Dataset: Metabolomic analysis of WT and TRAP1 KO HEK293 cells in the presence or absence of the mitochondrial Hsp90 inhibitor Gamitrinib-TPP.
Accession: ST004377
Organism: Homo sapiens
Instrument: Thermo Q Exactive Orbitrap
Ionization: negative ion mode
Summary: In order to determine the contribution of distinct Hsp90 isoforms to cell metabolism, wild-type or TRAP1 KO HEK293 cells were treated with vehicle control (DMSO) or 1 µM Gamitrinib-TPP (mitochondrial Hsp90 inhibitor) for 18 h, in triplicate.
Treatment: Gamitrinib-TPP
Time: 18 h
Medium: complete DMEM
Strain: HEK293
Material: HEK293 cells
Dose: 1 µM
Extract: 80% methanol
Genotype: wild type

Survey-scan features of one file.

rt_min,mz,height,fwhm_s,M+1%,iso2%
10.28,293.085,6.8e4,12,-,-
10.28,216.013,5.9e4,26,-,-
10.28,187.061,4.6e4,24,-,-
10.28,169.026,4.6e4,19,-,-
10.28,858.945,4.5e4,13,-,-
10.30,221.067,1.5e5,27,-,-
10.30,305.104,1.3e5,12,-,-
10.30,74.530,1.1e5,15,-,-
10.30,154.055,1.1e5,10,-,-
10.30,121.039,8.0e4,41,-,-
10.30,162.077,6.1e4,12,-,-
10.30,142.026,5.6e4,20,-,-
10.30,249.121,5.3e4,12,-,-
10.30,209.055,3.6e4,9,-,-
10.32,268.104,3.0e5,14,14,-
10.32,353.106,2.1e5,14,-,-
10.32,170.043,1.5e5,19,-,-
10.32,214.039,7.7e4,12,-,-
10.32,154.051,6.7e4,100,-,-
10.32,215.092,6.1e4,17,-,-
10.32,460.166,5.6e4,13,-,-
10.32,494.146,4.5e4,6,-,-
10.34,119.048,2.6e5,14,-,-
10.34,128.010,2.1e5,114,-,-
10.34,412.142,1.5e5,11,-,-
10.34,185.082,6.0e4,19,-,-
10.34,435.109,5.0e4,14,-,-
10.34,128.055,4.4e4,14,-,-
10.34,178.994,4.3e4,12,-,-
10.34,167.046,4.0e4,9,-,-
10.34,145.026,3.7e4,14,-,-
10.36,135.045,1.6e5,8,-,-
10.36,158.043,1.1e5,14,-,-
10.36,276.040,9.3e4,14,-,-
10.36,147.030,6.2e4,42,-,-
10.36,275.065,6.1e4,10,-,-
10.36,281.073,6.1e4,6,-,-
10.36,239.040,5.0e4,7,-,-
10.36,165.031,4.2e4,5,-,-
10.36,134.025,3.7e4,17,-,-
10.38,282.057,3.3e5,13,13,-
10.38,341.094,2.6e5,8,-,-
10.38,137.036,2.1e5,24,-,-
10.38,155.059,2.1e5,13,-,-
10.38,331.114,2.0e5,10,-,-
10.38,191.068,1.1e5,11,-,-
10.38,118.058,1.1e5,14,-,-
10.38,423.097,9.6e4,10,-,-
10.38,202.083,8.9e4,12,-,-
10.38,364.060,8.2e4,8,-,-
10.38,260.063,7.4e4,17,-,-
10.38,186.038,7.4e4,12,-,-
10.38,319.100,7.2e4,10,-,-
10.38,377.106,6.6e4,8,-,-
10.38,176.044,6.3e4,8,-,-
10.38,136.052,5.7e4,17,-,-
10.38,222.036,5.6e4,8,-,-
10.38,260.980,5.5e4,18,-,-
10.38,400.131,5.0e4,6,-,-
10.38,401.103,4.9e4,5,-,-
10.38,304.039,4.6e4,8,-,-
10.38,258.047,4.6e4,7,-,-
10.38,98.044,4.6e4,8,-,-
10.38,89.007,4.3e4,12,-,-
10.39,216.028,1.4e5,13,-,-
10.39,326.091,7.7e4,14,-,-
10.39,309.132,5.5e4,10,-,-
10.39,191.056,4.9e4,22,-,-
10.39,110.072,4.7e4,8,-,-
10.39,376.091,4.7e4,8,-,-
10.39,318.068,4.5e4,7,-,-
10.39,120.032,4.5e4,11,-,-
10.39,386.084,4.5e4,6,-,-
10.39,298.032,4.3e4,6,-,-
10.39,139.999,4.3e4,40,-,-
10.39,261.065,4.1e4,6,-,-
10.39,184.028,3.8e4,11,-,-
10.39,168.030,3.5e4,8,-,-
10.39,200.042,3.4e4,7,-,-
10.39,93.009,3.4e4,8,-,-
10.39,103.004,3.4e4,10,-,-
10.39,118.065,3.0e4,13,-,-
10.41,211.001,2.4e5,11,-,-
10.41,249.053,1.8e5,7,-,-
10.41,170.997,1.5e5,65,-,-
10.41,285.064,1.3e5,7,-,-
10.41,328.027,1.3e5,7,-,-
10.41,156.005,1.2e5,67,-,-
10.41,155.071,9.6e4,22,-,-
10.41,293.016,9.2e4,10,-,-
10.41,154.068,8.9e4,17,-,-
10.41,263.114,8.5e4,12,-,-
10.41,154.015,7.7e4,18,-,-
10.41,137.987,7.2e4,13,-,-
10.41,294.013,6.7e4,10,-,-
10.41,202.072,6.4e4,11,-,-
10.41,327.047,5.5e4,6,-,-
10.41,117.075,4.8e4,8,-,-
10.41,218.006,4.4e4,7,-,-
10.41,82.030,4.2e4,17,-,-
10.41,203.056,3.2e4,10,-,-
10.44,190.016,2.9e5,7,-,-
10.44,265.048,2.3e5,7,-,-
10.44,136.991,2.1e5,74,-,-
10.44,182.032,2.1e5,12,-,-
10.44,156.999,1.8e5,109,-,-
10.44,154.947,1.2e5,18,-,-
10.44,166.013,7.4e4,11,-,-
10.44,157.006,7.2e4,80,-,-
10.44,369.994,5.6e4,5,-,-
10.44,277.059,5.5e4,5,-,-
10.44,179.035,4.9e4,7,-,-
10.44,331.056,4.7e4,5,-,-
10.44,89.027,4.6e4,6,-,-
10.44,254.961,3.9e4,11,-,-
10.46,94.981,3.2e5,24,-,-
10.46,206.011,3.1e5,6,-,-
10.46,176.010,2.7e5,16,-,-
10.46,301.059,1.9e5,7,-,-
10.46,255.009,1.7e5,6,-,-
10.46,281.978,1.6e5,8,-,-
10.46,178.007,8.1e4,11,-,-
10.46,189.077,6.1e4,16,-,-
10.46,214.018,6.0e4,11,-,-
10.46,207.051,4.2e4,41,-,-
10.46,291.027,3.8e4,6,-,-
10.46,236.992,3.5e4,6,-,-
10.46,218.078,3.2e4,8,-,-
10.48,165.971,2.0e5,5,-,-
10.48,212.021,1.8e5,7,-,-
10.48,194.906,1.7e5,10,-,-
10.48,235.954,1.4e5,7,-,-
10.48,375.950,7.9e4,5,-,-
10.48,167.968,6.8e4,6,-,-
10.48,184.062,5.7e4,24,-,-
10.48,88.988,3.4e4,29,-,-
10.48,173.046,3.2e4,8,-,-
10.48,159.030,2.9e4,32,-,-
10.48,104.035,2.7e4,10,-,-
10.50,215.044,2.7e5,12,-,-
10.50,292.036,2.2e5,6,-,-
10.50,215.042,1.9e5,11,-,-
10.50,293.010,1.3e5,5,-,-
10.50,215.019,8.4e4,7,-,-
10.50,217.021,6.9e4,5,-,-
10.50,215.117,6.6e4,13,-,-
10.50,217.041,6.2e4,11,-,-
10.50,268.902,4.1e4,10,-,-
10.50,169.026,3.6e4,6,-,-
10.50,243.966,2.9e4,5,-,-
10.52,215.022,3.0e5,10,-,-
10.52,239.925,2.1e5,14,-,-
10.52,386.921,1.0e5,12,-,-
10.52,297.883,9.5e4,8,-,-
10.52,215.047,9.3e4,10,-,-
10.52,217.019,8.9e4,8,-,-
10.52,388.918,8.4e4,6,-,-
10.52,214.951,6.5e4,11,-,-
10.52,233.103,5.9e4,16,-,-
10.52,396.019,5.9e4,7,-,-
10.52,338.063,5.8e4,11,-,-
10.52,427.101,5.2e4,5,-,-
10.52,163.040,3.1e4,7,-,-
10.54,466.124,3.2e5,6,-,-
10.54,328.963,2.8e5,20,-,-
10.54,273.000,2.4e5,19,-,-
10.54,279.077,1.9e5,7,-,-
10.54,241.922,1.6e5,10,-,-
10.54,165.019,1.5e5,23,-,-
10.54,330.959,1.3e5,6,-,-
10.54,272.008,1.1e5,11,-,-
10.54,110.976,8.3e4,8,-,-
10.54,401.130,6.0e4,10,-,-
10.54,203.093,5.8e4,11,-,-
10.54,199.937,5.5e4,10,-,-
10.54,347.075,5.2e4,7,-,-
10.54,168.836,4.9e4,10,-,-
10.54,215.017,4.2e4,12,-,-
10.54,278.088,3.9e4,11,-,-
10.56,190.039,2.9e5,8,-,-
10.56,215.024,2.9e5,11,-,-
10.56,190.072,2.1e5,25,-,-
10.56,161.057,1.5e5,7,-,-
10.56,194.049,1.5e5,6,-,-
10.56,197.940,1.4e5,21,-,-
10.56,406.902,1.3e5,7,-,-
10.56,192.036,1.1e5,7,-,-
10.56,208.944,1.1e5,7,-,-
10.56,215.051,9.5e4,8,-,-
10.56,217.930,8.6e4,7,-,-
10.56,252.055,7.4e4,14,-,-
10.56,140.072,7.1e4,23,-,-
10.56,154.881,5.3e4,10,-,-
10.56,219.927,4.8e4,5,-,-
10.58,232.925,2.9e5,16,-,-
10.58,154.028,2.2e5,7,-,-
10.58,166.039,2.0e5,9,-,-
10.58,217.038,2.0e5,19,-,-
10.58,287.911,1.6e5,11,-,-
10.58,335.902,1.4e5,11,-,-
10.58,364.889,1.1e5,10,-,-
10.58,396.865,1.1e5,12,-,-
10.58,289.908,8.0e4,12,-,-
10.58,172.098,6.7e4,24,-,-
10.58,341.109,6.3e4,10,-,-
10.58,338.895,6.1e4,13,-,-
10.58,335.050,5.9e4,13,-,-
10.60,129.893,1.5e5,6,-,-
10.60,127.006,1.1e5,9,-,-
10.60,164.839,9.9e4,19,-,-
10.60,148.864,7.9e4,5,-,-
10.60,194.059,5.9e4,8,-,-
10.60,278.929,5.2e4,7,-,-
10.60,498.991,4.6e4,7,-,-
10.62,144.971,2.3e5,14,-,-
10.62,354.986,1.1e5,9,-,-
10.62,106.923,9.3e4,12,-,-
10.62,134.884,8.4e4,7,-,-
10.62,263.097,8.4e4,9,-,-
10.62,302.928,5.4e4,8,-,-
10.63,144.870,2.6e5,11,-,-
10.63,159.984,2.4e5,12,-,-
10.63,146.867,2.2e5,13,-,-
10.63,199.954,1.9e5,14,-,-
10.63,82.972,1.6e5,22,-,-
10.63,161.981,1.3e5,9,-,-
10.63,246.982,1.2e5,6,-,-
10.63,250.976,1.2e5,8,-,-
10.63,152.937,1.1e5,9,-,-
10.63,128.072,1.0e5,21,-,-
10.63,259.921,9.9e4,11,-,-
10.63,355.984,8.7e4,11,-,-
10.63,168.914,6.1e4,8,-,-
10.65,280.091,2.6e5,7,-,-
10.65,434.893,2.0e5,16,-,-
10.65,217.048,1.9e5,8,-,-
10.65,216.088,1.8e5,43,-,-
10.65,257.925,1.5e5,19,-,-
10.65,108.920,1.3e5,7,-,-
10.65,133.014,1.2e5,9,-,-
10.65,74.940,1.1e5,12,-,-
10.65,329.483,1.1e5,9,-,-
10.65,154.934,1.0e5,31,-,-
10.65,303.980,9.9e4,13,-,-
10.65,330.481,9.7e4,8,-,-
10.65,439.876,9.1e4,15,-,-
10.65,279.980,8.9e4,8,-,-
10.65,255.938,8.6e4,12,-,-
10.65,198.018,7.9e4,11,-,-
10.65,499.051,7.8e4,7,-,-
10.65,354.067,7.1e4,7,-,-
10.65,242.979,4.2e4,5,-,-
10.67,380.906,2.3e5,13,-,-
10.67,240.982,2.2e5,13,-,-
10.67,521.033,1.9e5,8,-,-
10.67,128.010,1.9e5,6,-,-
10.67,125.946,1.7e5,12,-,-
10.67,275.935,1.6e5,20,-,-
10.67,301.983,1.4e5,12,-,-
10.67,125.001,1.4e5,8,-,-
10.67,277.931,1.1e5,9,-,-
10.67,260.918,9.5e4,13,-,-
10.67,356.983,9.3e4,12,-,-
10.67,192.959,9.3e4,43,-,-
10.67,273.008,5.8e4,7,-,-
10.67,199.970,4.6e4,6,-,-
10.69,238.985,2.9e5,20,-,-
10.69,80.975,2.7e5,22,-,-
10.69,206.103,1.9e5,7,-,-
10.69,158.046,1.9e5,22,-,-
10.69,124.043,1.7e5,11,-,-
10.69,390.886,1.7e5,14,22,-
10.69,176.981,1.6e5,19,-,-
10.69,462.055,1.5e5,16,-,-
10.69,383.081,1.5e5,12,-,-
10.69,564.999,1.5e5,9,-,-
10.69,245.114,1.4e5,9,-,-
10.69,440.872,1.3e5,16,-,-
10.69,334.913,1.3e5,22,-,-
10.69,143.047,1.3e5,32,-,-
10.69,358.912,1.2e5,9,-,-
10.69,136.892,1.2e5,34,-,-
10.69,347.103,1.2e5,16,-,-
10.69,337.125,1.2e5,9,-,-
10.69,70.028,1.1e5,13,-,-
10.69,379.909,1.0e5,19,-,-
10.71,286.978,2.5e5,12,-,-
10.71,356.916,2.3e5,12,-,-
10.71,277.051,2.3e5,14,-,-
10.71,233.935,2.1e5,15,-,-
10.71,475.959,1.6e5,6,-,-
10.71,543.015,1.3e5,9,-,-
10.71,433.896,1.2e5,14,-,-
10.71,128.049,1.1e5,13,-,-
10.71,316.902,1.1e5,15,-,-
10.71,328.062,1.1e5,9,-,-
10.71,142.038,1.1e5,9,-,-
10.71,362.028,5.9e4,11,-,-
10.71,101.072,5.9e4,13,-,-
10.71,433.974,5.3e4,14,-,-
10.73,132.946,3.4e5,26,-,-
10.73,439.055,2.7e5,7,-,-
10.73,384.972,2.6e5,36,-,-
10.73,202.971,2.2e5,16,-,-
10.73,173.968,2.1e5,19,-,-
10.73,218.067,1.7e5,11,-,-
10.73,435.893,1.4e5,9,-,-
10.73,355.919,1.4e5,6,-,-
10.73,200.951,1.3e5,14,-,-
10.73,84.045,1.2e5,11,-,-
10.73,188.068,1.2e5,13,-,-
10.73,357.915,1.1e5,12,-,-
10.73,349.077,1.0e5,11,-,-
10.73,388.918,6.0e4,8,-,-
10.73,432.129,5.7e4,8,-,-
10.73,348.054,5.1e4,8,-,-
10.73,218.104,5.0e4,13,-,-
10.75,241.005,2.5e5,16,-,-
10.75,290.089,2.4e5,11,-,-
10.75,344.075,2.3e5,12,-,-
10.75,72.993,1.9e5,25,-,-
10.75,360.030,1.7e5,7,-,-
10.75,182.035,1.6e5,14,-,-
10.75,306.100,1.4e5,9,-,-
10.75,243.002,1.3e5,8,-,-
10.75,235.931,1.3e5,5,-,-
10.75,436.890,1.2e5,14,-,-
10.75,358.081,5.8e4,9,-,-
10.75,172.098,5.3e4,18,-,-
10.75,395.145,5.1e4,11,-,-
10.77,236.928,2.9e5,21,-,-
10.77,326.065,2.2e5,12,-,-
10.77,315.905,1.8e5,22,-,-
10.77,288.120,4.7e4,11,-,-
10.79,378.099,3.0e5,11,-,-
10.79,352.014,1.7e5,12,-,-
10.79,246.057,1.4e5,17,-,-
10.79,164.012,1.3e5,22,-,-
10.79,158.082,1.2e5,26,-,-
10.79,409.973,1.1e5,12,-,-
10.81,108.902,2.7e5,28,-,-
10.81,145.076,2.4e5,14,-,-
10.81,147.062,2.0e5,15,-,-
10.81,261.013,1.5e5,18,-,-
10.81,126.936,1.2e5,56,-,-
10.81,223.039,1.2e5,12,-,-
10.81,97.973,1.0e5,18,-,-
10.83,313.113,3.2e5,11,-,-
10.83,176.961,2.5e5,22,-,-
10.83,371.072,2.0e5,9,-,-
10.83,407.976,1.9e5,9,-,-
10.83,429.030,1.6e5,9,-,-
10.83,317.118,1.5e5,11,-,-
10.83,254.962,9.5e4,13,-,-
10.83,392.883,8.6e4,12,-,-
10.83,359.169,8.3e4,7,-,-
10.83,297.884,8.2e4,5,-,-
10.83,82.030,7.8e4,15,-,-
10.83,145.025,7.8e4,12,-,-
10.83,128.933,7.4e4,35,-,-
10.83,172.062,6.4e4,18,-,-
10.85,218.995,1.8e5,14,-,-
10.85,144.992,1.2e5,41,-,-
10.85,212.936,1.1e5,8,-,-
10.85,199.001,1.1e5,9,-,-
10.85,321.050,1.0e5,12,-,-
10.85,488.986,1.0e5,6,-,-
10.85,139.004,8.7e4,30,-,-
10.85,289.908,7.8e4,21,-,-
10.85,486.989,7.7e4,8,-,-
10.85,288.090,7.5e4,19,-,-
10.85,168.989,6.9e4,48,-,-
10.85,135.895,6.7e4,12,-,-
10.87,110.899,2.0e5,20,-,-
10.87,287.912,1.7e5,9,-,-
10.87,123.020,1.1e5,113,-,-
10.87,98.974,8.5e4,14,-,-
10.87,336.909,8.4e4,9,-,-
10.87,364.889,7.2e4,8,-,-
10.87,197.808,6.4e4,20,-,-
10.89,318.938,3.1e5,12,-,-
10.89,128.892,3.0e5,9,-,-
10.89,204.020,2.4e5,8,-,-
10.89,320.935,2.2e5,14,-,-
10.89,305.099,2.2e5,12,-,-
10.89,276.953,1.1e5,14,-,-
10.89,572.082,1.0e5,11,-,-
10.89,431.027,1.0e5,9,-,-
10.89,264.973,8.4e4,12,-,-
10.89,352.092,8.1e4,11,-,-
10.89,231.028,8.0e4,15,-,-
10.89,290.905,7.4e4,6,-,-
10.89,278.950,7.2e4,9,-,-
10.89,213.017,7.1e4,13,-,-
10.91,96.922,2.9e5,27,-,-
10.91,201.077,2.2e5,12,-,-
10.91,316.027,1.5e5,11,-,-
10.91,237.124,1.4e5,24,-,-
10.91,203.093,1.3e5,16,-,-
10.91,203.056,1.2e5,18,-,-
